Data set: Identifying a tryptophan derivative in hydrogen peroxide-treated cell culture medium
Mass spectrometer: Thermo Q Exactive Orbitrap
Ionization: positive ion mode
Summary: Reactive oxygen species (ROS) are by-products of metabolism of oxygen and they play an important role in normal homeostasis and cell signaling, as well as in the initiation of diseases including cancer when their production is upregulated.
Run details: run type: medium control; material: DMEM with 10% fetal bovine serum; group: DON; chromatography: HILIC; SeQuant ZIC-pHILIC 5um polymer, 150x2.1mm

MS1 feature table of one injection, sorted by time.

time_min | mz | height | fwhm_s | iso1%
6.81 | 331.164 | 3.2e5 | 15 | -
6.81 | 140.079 | 2.7e5 | 17 | -
6.81 | 341.191 | 2.6e5 | 15 | -
6.81 | 377.173 | 2.6e5 | 22 | -
6.81 | 84.056 | 2.5e5 | 8 | -
6.81 | 140.081 | 2.1e5 | 12 | -
6.81 | 212.150 | 2.1e5 | 19 | -
6.81 | 174.106 | 1.5e5 | 15 | -
6.81 | 110.072 | 1.5e5 | 8 | -
6.81 | 172.116 | 1.3e5 | 28 | -
6.81 | 205.118 | 1.2e5 | 26 | -
6.81 | 193.094 | 1.1e5 | 67 | -
6.81 | 296.158 | 1.1e5 | 8 | -
6.81 | 387.200 | 1.1e5 | 22 | -
6.81 | 98.078 | 9.0e4 | 23 | -
6.81 | 102.047 | 8.6e4 | 14 | -
6.81 | 110.078 | 8.2e4 | 16 | -
6.81 | 72.081 | 7.7e4 | 19 | -
6.81 | 119.073 | 7.6e4 | 15 | -
6.81 | 70.066 | 6.4e4 | 15 | -
6.81 | 294.245 | 5.7e4 | 22 | -
6.81 | 518.212 | 4.5e4 | 15 | -
6.81 | 229.058 | 4.5e4 | 17 | -
6.81 | 294.064 | 4.4e4 | 13 | -
6.81 | 404.216 | 4.3e4 | 19 | -
6.81 | 187.107 | 4.1e4 | 17 | -
6.81 | 156.891 | 4.0e4 | 18 | -
6.81 | 168.068 | 4.0e4 | 18 | -
6.81 | 77.039 | 4.0e4 | 15 | -
6.81 | 244.647 | 4.0e4 | 19 | -
6.81 | 78.267 | 3.7e4 | 15 | -
6.83 | 323.153 | 4.0e5 | 26 | -
6.83 | 190.086 | 3.3e5 | 19 | -
6.83 | 217.139 | 3.0e5 | 16 | -
6.83 | 114.073 | 2.9e5 | 15 | -
6.83 | 121.078 | 2.8e5 | 17 | 14
6.83 | 158.090 | 2.5e5 | 16 | -
6.83 | 169.084 | 1.7e5 | 17 | -
6.83 | 121.065 | 8.9e4 | 16 | -
6.83 | 351.218 | 7.1e4 | 13 | -
6.83 | 904.774 | 6.7e4 | 19 | -
6.83 | 363.173 | 6.1e4 | 16 | -
6.83 | 75.100 | 5.9e4 | 35 | -
6.83 | 428.203 | 5.7e4 | 12 | -
6.83 | 121.060 | 5.5e4 | 12 | -
6.83 | 300.289 | 5.4e4 | 18 | -
6.83 | 141.066 | 5.0e4 | 20 | -
6.83 | 166.675 | 4.8e4 | 13 | -
6.83 | 204.041 | 4.4e4 | 16 | -
6.86 | 220.117 | 3.3e5 | 7 | -
6.86 | 101.071 | 2.9e5 | 7 | -
6.86 | 305.123 | 2.0e5 | 8 | -
6.86 | 122.071 | 1.4e5 | 11 | -
6.86 | 162.984 | 1.1e5 | 29 | -
6.86 | 214.098 | 1.1e5 | 31 | -
6.86 | 152.081 | 9.5e4 | 7 | -
6.86 | 113.071 | 8.8e4 | 8 | -
6.86 | 87.056 | 8.7e4 | 9 | -
6.86 | 164.981 | 6.8e4 | 5 | -
6.86 | 245.059 | 6.8e4 | 15 | -
6.86 | 127.087 | 6.5e4 | 13 | -
6.86 | 85.077 | 6.4e4 | 15 | -
6.86 | 628.318 | 6.0e4 | 15 | -
6.86 | 165.499 | 5.6e4 | 15 | -
6.86 | 461.622 | 5.6e4 | 20 | -
6.86 | 279.251 | 5.1e4 | 17 | -
6.86 | 127.098 | 3.6e4 | 16 | -
6.88 | 210.049 | 4.2e5 | 27 | -
6.88 | 167.053 | 1.8e5 | 11 | -
6.88 | 198.095 | 1.7e5 | 18 | -
6.88 | 194.084 | 1.2e5 | 26 | -
6.88 | 310.258 | 8.1e4 | 37 | -
6.88 | 284.125 | 7.0e4 | 18 | -
6.88 | 166.058 | 6.5e4 | 9 | -
6.88 | 340.151 | 6.3e4 | 15 | -
6.88 | 218.153 | 5.8e4 | 17 | -
6.88 | 128.107 | 5.7e4 | 22 | -
6.88 | 189.071 | 5.5e4 | 22 | -
6.88 | 165.827 | 4.7e4 | 19 | -
6.88 | 339.126 | 4.0e4 | 16 | -
6.88 | 115.405 | 3.8e4 | 8 | -
6.90 | 129.078 | 2.7e5 | 15 | -
6.90 | 182.081 | 7.8e4 | 18 | -
6.90 | 265.138 | 7.5e4 | 18 | -
6.90 | 247.141 | 6.6e4 | 26 | -
6.90 | 168.086 | 6.2e4 | 18 | -
6.90 | 332.167 | 5.3e4 | 20 | -
6.90 | 129.066 | 4.8e4 | 8 | -
6.90 | 364.268 | 4.5e4 | 7 | -
6.92 | 166.202 | 3.2e5 | 8 | -
6.92 | 362.085 | 2.4e5 | 25 | 14
6.92 | 212.039 | 1.7e5 | 20 | -
6.92 | 176.240 | 1.5e5 | 17 | -
6.92 | 220.076 | 1.4e5 | 27 | -
6.92 | 233.914 | 9.1e4 | 30 | -
6.92 | 189.034 | 7.6e4 | 20 | -
6.92 | 210.013 | 6.7e4 | 20 | -
6.92 | 177.119 | 6.4e4 | 5 | -
6.92 | 342.158 | 6.1e4 | 20 | -
6.92 | 129.184 | 5.3e4 | 6 | -
